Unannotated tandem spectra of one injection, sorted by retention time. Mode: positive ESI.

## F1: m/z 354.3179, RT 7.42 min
strong (>30%): 331.3027 354.3170
medium (5-30%): 77.0052 93.0370 97.1046 109.1046 117.0715 145.1033 211.0177 295.6794 313.2918 332.3065 333.3120 352.3456

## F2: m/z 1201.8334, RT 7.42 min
strong (>30%): 1201.8340
medium (5-30%): 117.0730 117.0909 135.0891 147.1168 211.1501 601.3505 680.4565 716.4609 750.9322 809.5720 1197.8827 1199.7809 1200.2169

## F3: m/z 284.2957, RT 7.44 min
strong (>30%): 284.2975
medium (5-30%): 79.0581 83.0471 88.0722 111.1232 125.1327 143.0608 150.1335 177.0973 270.0208

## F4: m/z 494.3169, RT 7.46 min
strong (>30%): 283.2629 284.2674
medium (5-30%): 89.0595 131.0676 133.0866 177.1138 217.1505 309.2755 494.3217
weak (<5%): 95.0839 178.1179

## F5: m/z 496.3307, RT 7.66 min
strong (>30%): 494.5697 496.3307
medium (5-30%): 80.0645 89.0646 98.9852 133.0854 177.1123 315.3247 322.2434 344.2483 351.1871 481.2744 485.3364 494.2951

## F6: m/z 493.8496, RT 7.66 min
strong (>30%): 87.0439 89.0588 102.0697 124.0773 133.0902 144.0738 177.1078 206.0944 210.1140 211.1215 276.1746 283.2488 373.2250 492.2922

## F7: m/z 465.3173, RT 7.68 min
strong (>30%): 465.3159
medium (5-30%): 89.0594 137.1280 166.0917 199.1170 214.2622 223.0581 229.1487 299.0757 312.2933 313.3134 314.3016 405.3002 427.3606

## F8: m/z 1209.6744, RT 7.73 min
strong (>30%): 1207.6957 1209.6692
medium (5-30%): 117.0924 121.1029 175.1365 216.0954 622.0320 1089.6381 1126.7091 1146.6703 1149.6503 1151.6858 1152.8716 1206.7552

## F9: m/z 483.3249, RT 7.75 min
strong (>30%): 481.3514 483.3287
medium (5-30%): 256.2595 437.2111 480.5406 481.2836 481.5473
weak (<5%): 157.1183 169.0635 242.2851 367.1714 370.3010

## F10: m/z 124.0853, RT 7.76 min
strong (>30%): 124.0859
weak (<5%): 83.0593

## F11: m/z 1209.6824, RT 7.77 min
strong (>30%): 1053.6921 1089.6713 1209.6826
medium (5-30%): 233.1756 311.2961 569.3224 849.5439 1029.6160 1047.8978 1144.0005 1147.7170 1149.6287 1206.1826 1207.6936

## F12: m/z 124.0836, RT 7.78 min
strong (>30%): 124.0863
weak (<5%): 75.8281

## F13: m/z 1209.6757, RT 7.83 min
strong (>30%): 1055.7194 1207.6888 1209.6832
medium (5-30%): 325.7172 540.0105 644.4203 729.4125 1056.7133 1089.6379 1149.6449 1150.6604 1151.6460 1153.6414 1206.6647

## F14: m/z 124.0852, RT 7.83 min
strong (>30%): 124.0865
weak (<5%): 82.0658

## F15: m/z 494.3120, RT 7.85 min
strong (>30%): 311.2924 494.3140
medium (5-30%): 89.0602 155.0957 171.1373 177.1105 178.1085 199.1660 267.2703 297.2824 312.2956
weak (<5%): 133.0831 435.2585 441.2783

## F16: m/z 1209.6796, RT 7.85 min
strong (>30%): 1055.7062 1056.7104 1207.6898 1209.6837
medium (5-30%): 177.1088 183.1184 729.5209 1030.6212 1057.7195 1087.6663 1089.6344 1150.6494 1198.0597 1206.6841

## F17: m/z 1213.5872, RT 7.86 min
strong (>30%): 1055.7158 1056.6971 1209.6831 1210.6733 1211.6917
medium (5-30%): 198.1339 226.1743 839.5778 850.5439 1030.5537 1034.7175 1090.6432 1097.5704 1149.6456

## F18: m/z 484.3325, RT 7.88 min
strong (>30%): 311.2944
medium (5-30%): 89.0596 95.0865 312.2987 481.2666
weak (<5%): 81.0306 87.0414 168.9017 175.1376 311.2450 313.2957 351.2032

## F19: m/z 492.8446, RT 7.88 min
strong (>30%): 311.2935
medium (5-30%): 89.0601 133.0852 177.1113 312.2966
weak (<5%): 109.1015 221.1377

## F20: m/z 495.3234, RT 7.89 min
strong (>30%): 311.2947 495.3225
medium (5-30%): 89.0592 133.0848 177.1121 312.2961
weak (<5%): 155.0996 313.3003

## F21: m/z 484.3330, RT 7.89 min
strong (>30%): 311.2943
medium (5-30%): 85.0990 89.0603 95.0865 115.1112 312.3006 351.2018
weak (<5%): 313.2714 457.2767 481.3533

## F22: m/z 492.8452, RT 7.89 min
strong (>30%): 311.2939
medium (5-30%): 87.0469 89.0592 133.0851 177.1098 312.2931
weak (<5%): 80.0556 221.1392 267.2706

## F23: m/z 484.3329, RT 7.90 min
strong (>30%): 311.2936
medium (5-30%): 89.0586 312.2982
weak (<5%): 125.1341 144.0770

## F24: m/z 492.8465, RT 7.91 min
strong (>30%): 311.2945
medium (5-30%): 89.0595 115.0741 155.0946 185.1316 210.9574 221.1393 265.1716 270.3239 278.0461 283.1685 312.2952 464.3597
weak (<5%): 109.1037

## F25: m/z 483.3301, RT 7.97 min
strong (>30%): 483.3324
medium (5-30%): 87.0447 115.1109 133.0873 190.0947 209.0957 257.1670 295.2013 311.3216 313.2761 464.5399 467.3540 480.5568 481.5629

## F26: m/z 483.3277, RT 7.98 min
strong (>30%): 483.3308
medium (5-30%): 87.0431 93.0768 115.1135 159.1163 220.0931 239.1529 254.2904 284.2529 311.2899 361.3174 470.2338 480.5464 481.5507

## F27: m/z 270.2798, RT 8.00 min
strong (>30%): 270.2763
medium (5-30%): 85.0995 97.1021 111.1131 133.1025 253.1850 268.2603

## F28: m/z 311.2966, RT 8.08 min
strong (>30%): 311.2945
weak (<5%): 81.0666 85.0995 109.0990 121.1055 127.1130 228.2281 240.2392 269.0887 270.2784 271.2878 289.2163 292.0925 309.3140

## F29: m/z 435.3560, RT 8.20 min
strong (>30%): 98.9835
medium (5-30%): 116.9933 191.0800 267.1760 311.2989 377.3216 433.2921
weak (<5%): 164.9879 218.0067 417.3533

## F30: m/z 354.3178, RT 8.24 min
strong (>30%): 331.3025
medium (5-30%): 77.0046 99.0586 101.0725 131.0840 145.0881 147.0864 167.1792 311.2722 313.2906 332.3032 333.3142 349.3148 354.3145

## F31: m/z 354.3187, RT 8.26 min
strong (>30%): 77.0053 95.0143 117.0778 331.3017 332.3035 354.3160
medium (5-30%): 75.0249 99.0595 99.1177 131.0867 312.3195 313.2923 331.1492 349.3157

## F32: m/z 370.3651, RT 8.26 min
strong (>30%): 352.3606 353.3623
medium (5-30%): 89.0604 91.0633 125.1330 140.1010 285.0092 299.0723 301.0671 310.3183 334.3638 355.0696 355.2989 370.3695

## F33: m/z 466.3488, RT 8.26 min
strong (>30%): 96.0857 102.0649 113.1325 124.0751 133.0871 163.1111 175.1422 191.1103 221.1359 224.0647 227.1981 347.2205 369.2046 428.3817

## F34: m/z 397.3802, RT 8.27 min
strong (>30%): 397.3846
medium (5-30%): 81.0684 83.0858 95.0847 105.0701 121.1011 147.1138 153.1581 161.1316 175.1430 237.1464 287.2690 299.1568 390.8434

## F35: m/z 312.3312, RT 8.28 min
strong (>30%): 312.3266
medium (5-30%): 117.0559 172.1139 173.0039 210.1915 217.1657
weak (<5%): 124.0876 132.0424 293.1725

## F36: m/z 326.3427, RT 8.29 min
strong (>30%): 326.3385
medium (5-30%): 151.1465 165.1018 170.1492 186.2224 207.0301 281.9231 324.2288 324.3286
weak (<5%): 161.1337 241.9893 266.2191 268.3015 285.3070

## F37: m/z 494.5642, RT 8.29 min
strong (>30%): 494.5659
medium (5-30%): 98.9843 171.1409 491.5370
weak (<5%): 115.0700 117.0906 127.1451 133.0785 177.1358 209.0794 317.3174 435.3648 460.4077 492.5669

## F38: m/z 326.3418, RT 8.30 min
strong (>30%): 326.3436
medium (5-30%): 83.0905 89.0781 118.0774 208.0373 285.2855 309.3309 310.3004 324.3409
weak (<5%): 97.0999 113.0573 284.2951 286.1575 286.3063

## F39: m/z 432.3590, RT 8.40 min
strong (>30%): 98.9834 191.1059 432.3618
medium (5-30%): 85.0984 116.9933 151.0776 152.0817 164.0847 173.0937 189.0911 192.1096 193.1193 197.0116 415.3598

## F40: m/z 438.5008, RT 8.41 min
strong (>30%): 98.9832 438.5031
medium (5-30%): 137.0613
weak (<5%): 116.9923 125.1356 163.1351 199.1237 213.9874 215.1844 259.0838 270.3307 300.7601 352.3488 365.3228

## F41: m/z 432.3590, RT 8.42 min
strong (>30%): 98.9840 191.1070 432.3585
medium (5-30%): 116.9929 135.0812 151.0767 152.0821 164.0800 165.0903 189.0928 192.1109 193.1143 414.3466
weak (<5%): 167.0744

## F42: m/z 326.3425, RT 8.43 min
strong (>30%): 326.3430
medium (5-30%): 284.2910 324.3190
weak (<5%): 95.0173 123.1140 191.0714 211.1953 283.2914 284.2592 284.7479 285.2964 310.2893

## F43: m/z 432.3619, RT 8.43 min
strong (>30%): 98.9843 191.1049 432.3619
medium (5-30%): 98.9494 139.1139 152.0834 164.0847 176.0824 192.1075 229.0046 247.0225 267.1805 325.3077 430.3063

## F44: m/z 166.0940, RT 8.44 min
strong (>30%): 124.0869 166.0959
medium (5-30%): 83.0599 85.0404 125.0692 125.0920 143.9603

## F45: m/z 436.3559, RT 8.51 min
strong (>30%): 98.9839
medium (5-30%): 116.9938 212.9924

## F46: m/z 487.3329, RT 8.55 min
strong (>30%): 263.0843 319.1426 375.2087 376.2105 431.2732 487.3357
medium (5-30%): 159.1176 264.0902 297.2593 300.0952 431.3295 432.2782 485.3420 485.4130

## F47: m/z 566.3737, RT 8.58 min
strong (>30%): 227.1991 566.3735
medium (5-30%): 117.0912 135.1155 177.1206 196.1388 282.2778 283.2610 291.2271 299.3110 309.2800 310.3120 311.2915 564.3766

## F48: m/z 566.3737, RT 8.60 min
strong (>30%): 566.3728
medium (5-30%): 89.0607 177.1082 199.1315 227.1982 309.2848 310.3170 311.2975 563.8928
weak (<5%): 117.0944 131.0699 255.2319 282.2883 309.3315

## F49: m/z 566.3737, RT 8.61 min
strong (>30%): 566.3716
medium (5-30%): 227.1987 228.2045 282.2825 310.3074 563.8883
weak (<5%): 117.0895 183.1716 255.2369 283.2774 301.2784 311.3153 327.3342 328.3602

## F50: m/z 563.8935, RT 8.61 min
strong (>30%): 175.1305 227.2025 228.2037 282.2794 561.3314 562.3369
medium (5-30%): 89.0628 117.0854 171.1359 255.2369 283.2590 310.3087 561.4733 563.8947

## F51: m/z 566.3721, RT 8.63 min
strong (>30%): 566.3739
medium (5-30%): 117.0888 181.1579 227.1987 282.2750 283.2583 310.3139 564.3992
weak (<5%): 81.0697 265.2497 300.3087 327.3411 563.3692 563.9226

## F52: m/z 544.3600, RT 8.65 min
strong (>30%): 544.3610
medium (5-30%): 89.0463 117.0922 157.0644 175.1295 227.2004 228.2016 243.1536 247.8392 273.6957 285.8531 309.1827 541.3679 541.4099

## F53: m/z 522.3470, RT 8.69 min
strong (>30%): 522.3439
medium (5-30%): 87.0278 183.1815 184.1890 227.1948 228.2021 236.2324 255.2331 345.3510 372.8030 391.9193 520.4084 520.5365 520.5796

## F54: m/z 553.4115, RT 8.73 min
strong (>30%): 553.4075
medium (5-30%): 117.0892 175.1343 227.1967 311.3000 550.6345 551.3670 551.5103 551.6223
weak (<5%): 118.0986 174.1498 215.1465 280.2651 291.2123

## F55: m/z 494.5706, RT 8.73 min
strong (>30%): 494.5666
medium (5-30%): 98.9852
weak (<5%): 85.0995 125.0621 133.0941 155.0088 168.0632 173.0257 194.1541 196.2083 281.1940 435.3477 454.3670 481.7542

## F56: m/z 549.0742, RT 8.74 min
strong (>30%): 117.0906 133.0892 175.1327 199.1731 227.1975 233.1735 494.0063
medium (5-30%): 146.1105 249.1512 296.2554 367.2753 533.4537 546.4210 546.4938

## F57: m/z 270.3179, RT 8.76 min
strong (>30%): 270.3140
medium (5-30%): 85.1000 233.1912
weak (<5%): 90.0530 113.0954 156.1749 251.1242 253.1274

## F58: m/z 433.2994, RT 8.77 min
strong (>30%): 98.9842
medium (5-30%): 116.9951 197.0121 198.9892 213.0067 214.9843 229.0035 267.1725 431.3550 433.2975
weak (<5%): 178.9977 247.0114

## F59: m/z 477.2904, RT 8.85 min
strong (>30%): 98.9842
medium (5-30%): 116.9938 147.1177 253.0428 267.1698 365.1721 421.2370 422.2337 435.3572 475.3164
weak (<5%): 153.0718 171.0118 268.1651 309.1155

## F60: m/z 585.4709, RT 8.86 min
strong (>30%): 583.4466 585.4698
medium (5-30%): 141.1252 173.1239 199.1729 232.0987 258.2375 303.2815 311.2892 368.9623 419.9555 558.0233 562.4820 582.3637

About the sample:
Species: Homo sapiens
MS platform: maXis impact HD
Sample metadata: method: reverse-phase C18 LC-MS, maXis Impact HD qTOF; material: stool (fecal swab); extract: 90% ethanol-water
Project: American Gut Phase 1 - Metabolomics
Repository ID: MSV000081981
